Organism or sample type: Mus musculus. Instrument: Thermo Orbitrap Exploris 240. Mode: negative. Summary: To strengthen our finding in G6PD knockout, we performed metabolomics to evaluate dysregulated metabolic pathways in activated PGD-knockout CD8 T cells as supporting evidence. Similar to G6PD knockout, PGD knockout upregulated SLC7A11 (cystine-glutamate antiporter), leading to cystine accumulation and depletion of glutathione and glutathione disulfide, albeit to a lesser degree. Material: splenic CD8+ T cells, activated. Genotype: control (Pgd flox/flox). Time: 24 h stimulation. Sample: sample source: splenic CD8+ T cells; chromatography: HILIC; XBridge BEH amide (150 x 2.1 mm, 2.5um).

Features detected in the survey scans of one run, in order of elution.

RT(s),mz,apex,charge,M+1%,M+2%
920,696.933,3.2e5,-,-,-
920,565.940,1.8e5,-,-,-
920,720.894,1.6e5,-,-,-
920,646.878,1.1e5,-,-,-
920,674.950,1.1e5,-,-,-
920,503.933,1.1e5,-,-,-
920,802.897,1.1e5,-,-,-
920,606.999,1.0e5,-,-,-
920,232.966,9.9e4,-,-,-
920,760.887,9.1e4,-,-,-
920,622.944,7.7e4,-,-,-
920,794.910,6.9e4,-,-,-
920,581.943,5.7e4,-,-,-
920,518.931,4.9e4,-,-,-
920,484.919,4.4e4,-,-,-
920,499.940,4.4e4,-,-,-
921,778.936,2.1e5,-,-,-
921,654.922,1.7e5,1,41,-
921,544.934,1.0e5,-,-,-
921,99.008,8.1e4,-,-,-
921,99.009,8.0e4,-,-,-
921,483.937,8.0e4,-,-,-
921,577.921,7.8e4,-,-,-
921,744.855,7.0e4,-,-,-
921,263.022,6.7e4,-,-,-
921,566.441,5.8e4,-,-,-
921,369.971,5.0e4,-,-,-
921,139.038,4.7e4,-,-,-
922,672.971,3.6e5,-,-,-
922,553.960,1.9e5,2,40,-
922,580.906,1.2e5,-,-,-
922,404.997,9.8e4,-,-,-
922,487.930,9.2e4,-,-,-
922,581.915,9.1e4,-,-,-
922,99.005,7.9e4,-,-,-
922,659.925,7.4e4,-,-,-
922,451.974,5.4e4,-,-,-
922,413.942,5.3e4,-,-,-
923,712.964,2.3e5,-,-,-
923,614.959,1.9e5,-,-,-
923,663.917,9.2e4,-,-,-
923,700.926,9.0e4,-,-,-
923,667.940,9.0e4,-,-,-
923,643.950,8.2e4,-,-,-
923,741.928,8.0e4,-,-,-
923,507.927,7.5e4,-,-,-
923,574.458,7.0e4,-,-,-
923,590.943,4.6e4,-,-,-
923,604.867,4.3e4,-,-,-
924,567.007,4.3e5,1,21,-
924,540.913,2.2e5,-,-,-
924,221.031,1.7e5,-,-,-
924,116.973,1.1e5,-,-,-
924,900.931,1.0e5,-,-,-
924,548.928,9.7e4,-,-,-
924,641.091,9.2e4,-,-,-
924,716.926,8.6e4,-,-,-
924,842.889,7.9e4,-,-,-
924,329.980,7.6e4,-,-,-
924,387.039,7.4e4,-,-,-
924,618.923,7.0e4,-,-,-
924,705.923,6.8e4,-,-,-
924,708.942,6.8e4,-,-,-
924,141.060,6.5e4,-,-,-
924,623.920,5.4e4,-,-,-
924,166.994,4.9e4,-,-,-
925,754.974,2.1e5,1,26,-
925,688.945,2.0e5,-,-,-
925,532.955,1.6e5,-,-,-
925,626.938,1.3e5,-,-,-
925,794.967,1.3e5,-,-,-
925,491.952,1.2e5,-,-,-
925,942.942,1.0e5,-,-,-
925,689.447,7.0e4,-,-,-
925,602.949,6.9e4,-,-,-
925,966.902,4.9e4,-,-,-
925,369.979,1.8e5,-,-,-
925,517.452,1.4e5,-,-,-
925,860.939,1.3e5,-,-,-
925,818.928,1.3e5,-,-,-
925,585.937,1.2e5,-,-,-
925,512.958,1.2e5,-,-,-
925,682.963,1.1e5,-,-,-
925,166.984,1.1e5,-,-,-
925,607.442,8.2e4,-,-,-
925,673.974,7.6e4,-,-,-
925,422.992,7.1e4,-,-,-
925,876.970,7.0e4,-,-,-
925,127.997,6.4e4,-,-,-
925,446.928,5.5e4,-,-,-
925,679.921,4.6e4,-,-,-
926,594.962,2.4e5,2,39,-
926,635.964,2.2e5,-,-,-
926,676.966,2.1e5,2,60,-
926,729.947,1.4e5,-,-,-
926,647.945,1.4e5,2,65,-
926,140.995,1.2e5,-,-,-
926,454.944,1.1e5,-,-,-
926,884.901,9.5e4,-,-,-
926,365.963,6.2e4,-,-,-
926,813.015,5.7e4,-,-,-
927,305.011,3.6e5,-,-,-
927,573.956,2.2e5,-,-,-
927,717.967,1.7e5,2,53,-
927,82.004,1.1e5,-,-,-
927,435.951,1.0e5,-,-,-
927,76.256,1.0e5,-,-,-
927,918.981,9.8e4,-,-,-
927,522.954,8.1e4,-,-,-
927,656.461,8.0e4,-,-,-
927,410.968,7.6e4,-,-,-
927,99.004,7.5e4,-,-,-
927,96.757,7.2e4,-,-,-
927,570.435,6.8e4,-,-,-
928,329.988,4.4e5,1,28,-
928,602.977,1.6e5,-,-,-
928,731.013,1.5e5,-,-,-
928,770.949,1.2e5,-,-,-
928,486.006,9.4e4,-,-,-
928,85.029,6.4e4,-,-,-
928,241.031,6.2e4,-,-,-
929,836.977,1.5e5,-,-,-
929,636.465,1.2e5,-,-,-
929,627.933,9.1e4,-,-,-
929,798.929,8.2e4,-,-,-
929,799.970,7.9e4,-,-,-
929,730.447,7.3e4,-,-,-
929,537.450,6.8e4,-,-,-
929,305.003,6.4e4,-,-,-
929,759.469,6.3e4,-,-,-
930,610.936,2.8e5,-,-,-
930,649.010,2.5e5,-,-,-
930,463.969,2.5e5,-,-,-
930,141.008,2.4e5,-,-,-
930,655.960,1.8e5,-,-,-
930,122.022,1.7e5,-,-,-
930,561.975,1.4e5,-,-,-
930,140.984,1.1e5,-,-,-
930,267.091,9.4e4,-,-,-
930,611.436,8.1e4,-,-,-
930,141.046,8.0e4,-,-,-
930,180.038,6.1e4,-,-,-
930,141.052,5.3e4,-,-,-
931,265.075,4.7e5,-,-,-
931,623.983,1.3e5,-,-,-
931,696.961,1.3e5,-,-,-
931,413.002,1.3e5,-,-,-
931,345.000,1.1e5,-,-,-
931,643.979,9.0e4,-,-,-
931,452.984,9.0e4,-,-,-
931,525.969,8.9e4,-,-,-
931,263.004,8.4e4,-,-,-
931,183.014,7.8e4,-,-,-
931,114.056,7.5e4,-,-,-
932,209.004,2.4e5,-,-,-
932,484.466,1.4e5,-,-,-
932,533.948,1.2e5,-,-,-
932,471.985,8.2e4,-,-,-
932,892.887,7.1e4,-,-,-
933,387.008,2.7e5,-,-,-
933,171.027,1.9e5,-,-,-
933,619.453,1.8e5,-,-,-
933,546.975,1.7e5,-,-,-
933,630.932,1.7e5,-,-,-
933,908.918,1.4e5,-,-,-
933,396.970,1.3e5,-,-,-
933,301.052,1.3e5,-,-,-
933,521.967,1.3e5,-,-,-
933,758.968,1.1e5,-,-,-
933,598.463,8.5e4,-,-,-
933,75.009,8.1e4,-,-,-
933,558.956,7.8e4,-,-,-
933,464.471,7.7e4,-,-,-
933,203.033,7.2e4,-,-,-
933,672.946,7.0e4,-,-,-
934,347.018,3.3e5,-,-,-
934,76.256,1.4e5,-,-,-
934,660.955,8.0e4,-,-,-
934,495.006,6.2e4,-,-,-
935,786.923,5.1e5,1,27,-
935,141.006,2.9e5,-,-,-
935,264.008,1.3e5,-,-,-
935,705.986,1.2e5,-,-,-
935,686.961,1.1e5,-,-,-
935,99.008,9.4e4,-,-,-
936,599.456,2.8e5,-,-,-
936,576.973,1.5e5,-,-,-
936,141.032,1.3e5,-,-,-
936,141.001,9.7e4,-,-,-
936,141.057,8.9e4,-,-,-
936,619.021,8.0e4,-,-,-
936,504.995,7.7e4,-,-,-
936,775.930,7.3e4,-,-,-
936,727.963,7.2e4,-,-,-
936,635.949,5.9e4,-,-,-
936,640.458,3.6e5,-,-,-
936,223.014,3.1e5,-,-,-
936,511.026,1.8e5,-,-,-
936,82.004,1.5e5,-,-,-
936,223.010,1.4e5,-,-,-
936,886.965,1.3e5,-,-,-
936,869.928,1.3e5,-,-,-
937,720.951,6.3e5,-,-,-
937,291.008,4.7e5,-,-,-
937,141.009,4.1e5,-,-,-
937,141.025,3.7e5,-,-,-
937,763.462,3.4e5,-,-,-
937,693.440,1.6e5,-,-,-
937,944.008,1.1e5,-,-,-
937,127.997,1.1e5,-,-,-
937,783.459,9.0e4,-,-,-
937,469.000,7.0e4,-,-,-
937,718.468,6.1e4,-,-,-
938,740.980,1.7e5,-,-,-
938,551.975,1.2e5,-,-,-
938,224.016,1.1e5,-,-,-
938,764.967,1.0e5,-,-,-
938,799.047,8.2e4,-,-,-
938,698.942,7.1e4,-,-,-
939,657.498,4.7e5,-,-,-
939,651.937,3.3e5,-,-,-
939,616.996,2.2e5,-,-,-
939,821.504,1.8e5,-,-,-
939,816.445,1.5e5,-,-,-
939,850.024,1.4e5,-,-,-
939,340.988,1.3e5,-,-,-
939,589.930,1.2e5,-,-,-
939,746.988,9.8e4,-,-,-
940,182.013,3.1e5,-,-,-
940,566.471,3.0e5,-,-,-
940,676.993,2.4e5,-,-,-
940,710.983,2.1e5,-,-,-
940,686.018,1.9e5,-,-,-
940,141.034,1.8e5,-,-,-
940,305.038,1.8e5,-,-,-
940,603.972,1.6e5,-,-,-
940,927.468,1.3e5,-,-,-
940,141.037,1.3e5,-,-,-
940,140.997,1.2e5,-,-,-
940,909.926,1.2e5,-,-,-
940,387.046,1.2e5,-,-,-
940,628.965,9.7e4,-,-,-
941,791.983,6.8e5,-,-,-
941,305.032,4.6e5,-,-,-
941,546.474,4.5e5,-,-,-
941,885.965,3.4e5,-,-,-
941,470.024,3.1e5,-,-,-
941,938.948,2.7e5,-,-,-
941,897.947,2.5e5,2,55,-
941,986.011,2.3e5,-,-,-
941,645.017,1.6e5,-,-,-
941,673.029,1.5e5,-,-,-
941,756.041,1.2e5,-,-,-
941,685.975,1.2e5,-,-,-
941,141.061,1.0e5,-,-,-
941,674.980,1.0e5,2,59,-
941,79.450,9.4e4,-,-,-
941,738.917,8.2e4,-,-,-
941,305.002,8.2e4,-,-,-
941,635.015,8.0e4,-,-,-
941,869.427,7.0e4,-,-,-
941,525.969,6.8e4,-,-,-
941,329.981,6.4e4,-,-,-
942,669.479,6.4e5,-,-,-
942,716.043,5.9e5,-,-,-
942,658.977,4.5e5,1,16,-
942,681.459,3.9e5,-,-,-
942,223.013,3.5e5,-,-,-
942,648.474,3.2e5,2,51,-
942,804.464,3.0e5,-,-,-
942,628.979,2.4e5,-,-,-
942,636.494,2.2e5,-,-,-
942,513.488,2.1e5,-,-,-
942,914.987,2.1e5,2,85,-
942,741.005,2.0e5,-,-,-
942,607.973,1.8e5,-,-,-
942,701.456,1.8e5,-,-,-
942,745.921,1.4e5,-,-,-
942,142.017,1.4e5,-,-,-
942,592.977,9.9e4,-,-,-
942,864.962,9.2e4,-,-,-
942,619.020,9.1e4,-,-,-
943,803.963,7.1e5,1,19,-
943,688.974,6.1e5,1,23,-
943,635.992,6.0e5,-,-,-
943,533.992,5.8e5,2,35,-
943,388.020,4.5e5,-,-,-
943,727.020,3.7e5,-,-,-
943,739.501,3.6e5,-,-,-
943,733.941,3.5e5,-,-,-
943,792.483,3.1e5,-,-,-
943,815.944,3.0e5,-,-,-
943,873.986,2.9e5,-,-,-
943,741.956,2.7e5,-,-,-
943,782.958,2.7e5,-,-,-
943,822.983,2.7e5,-,-,-
943,558.454,2.3e5,-,-,-
943,660.455,2.1e5,-,-,-
943,671.934,1.6e5,-,-,-
943,144.024,1.5e5,-,-,-
943,904.986,1.5e5,-,-,-
943,96.758,1.4e5,-,-,-
943,738.958,1.2e5,-,-,-
943,715.982,1.2e5,-,-,-
943,492.006,8.8e4,-,-,-
943,86.255,5.3e4,-,-,-
944,884.957,6.6e5,-,-,-
944,698.500,5.0e5,2,48,-
944,868.926,4.8e5,-,-,-
944,373.009,4.4e5,-,-,-
944,845.466,3.2e5,2,115,-
944,768.022,2.4e5,2,53,-
944,903.508,1.5e5,-,-,-
944,835.940,1.2e5,-,-,-
944,478.974,1.1e5,-,-,-
944,283.961,1.0e5,-,-,-
944,956.490,9.0e4,-,-,-
944,962.050,8.7e4,-,-,-
945,512.987,6.1e5,1,16,-
945,879.046,5.0e5,1,24,-
945,966.960,3.4e5,1,71,-
945,780.503,3.3e5,2,51,-
945,774.943,3.1e5,2,80,-
945,856.945,2.7e5,-,-,-
945,455.013,2.7e5,-,-,-
945,70.338,2.6e5,-,-,-
945,886.467,2.6e5,-,-,-
945,412.991,2.4e5,-,-,-
945,640.959,2.2e5,-,-,-
945,809.022,2.1e5,2,94,-
945,615.954,2.0e5,-,-,-
945,955.989,1.8e5,-,-,-
945,730.478,1.7e5,-,-,-
945,562.969,1.7e5,-,-,-
945,331.000,1.7e5,-,-,-
945,827.924,1.7e5,-,-,-
945,644.973,1.6e5,-,-,-
945,811.979,1.5e5,-,-,-
945,390.032,1.4e5,-,-,-
945,794.939,1.3e5,-,-,-
945,652.438,1.3e5,-,-,-
945,645.959,1.2e5,-,-,-
945,677.495,1.1e5,-,-,-
945,308.031,1.1e5,-,-,-
945,944.509,8.6e4,-,-,-
945,664.986,7.4e4,-,-,-
945,155.033,7.3e4,-,-,-
946,628.477,6.7e5,-,-,-
946,557.953,6.1e5,-,-,-
946,616.497,5.7e5,-,-,-
946,710.480,4.8e5,-,-,-
946,528.967,4.5e5,-,-,-
946,387.008,4.2e5,-,-,-
946,729.976,4.2e5,-,-,-
946,681.963,3.9e5,-,-,-
946,595.492,2.9e5,-,-,-
946,770.977,2.5e5,-,-,-
946,73.000,2.4e5,-,-,-
946,610.971,2.4e5,-,-,-
946,874.487,2.4e5,-,-,-
946,689.476,2.4e5,2,59,-
946,553.012,2.2e5,-,-,-
946,76.256,1.9e5,-,-,-
946,734.441,1.8e5,-,-,-
946,862.506,1.7e5,2,64,-
946,727.520,1.7e5,-,-,-
946,697.957,1.6e5,-,-,-
946,717.044,1.5e5,-,-,-
946,796.959,1.5e5,-,-,-
946,537.017,1.5e5,-,-,-
946,82.004,1.5e5,-,-,-
946,541.966,1.5e5,-,-,-
946,604.958,1.4e5,-,-,-
946,545.481,1.3e5,-,-,-
946,563.956,1.2e5,-,-,-
946,996.991,1.1e5,-,-,-
946,82.112,1.1e5,-,-,-
946,846.970,1.0e5,-,-,-
946,771.479,1.0e5,-,-,-
946,717.996,8.9e4,-,-,-
946,860.938,7.8e4,-,-,-
946,117.259,7.2e4,-,-,-
946,898.939,7.1e4,-,-,-
946,495.005,6.8e4,-,-,-
946,897.515,5.9e4,-,-,-
946,524.967,6.7e5,-,-,-
946,860.996,5.1e5,1,58,22
946,832.984,4.0e5,2,63,-
946,554.490,3.8e5,-,-,-
946,692.939,3.5e5,-,-,-
946,575.495,3.5e5,-,-,-
946,607.473,3.3e5,-,-,-
946,950.929,3.1e5,1,35,-
946,223.028,2.9e5,-,-,-
946,587.977,2.2e5,-,-,-
946,961.049,1.9e5,-,-,-
946,469.007,1.7e5,-,-,-
946,792.984,1.6e5,-,-,-
946,582.968,1.6e5,-,-,-
946,942.999,1.6e5,-,-,-
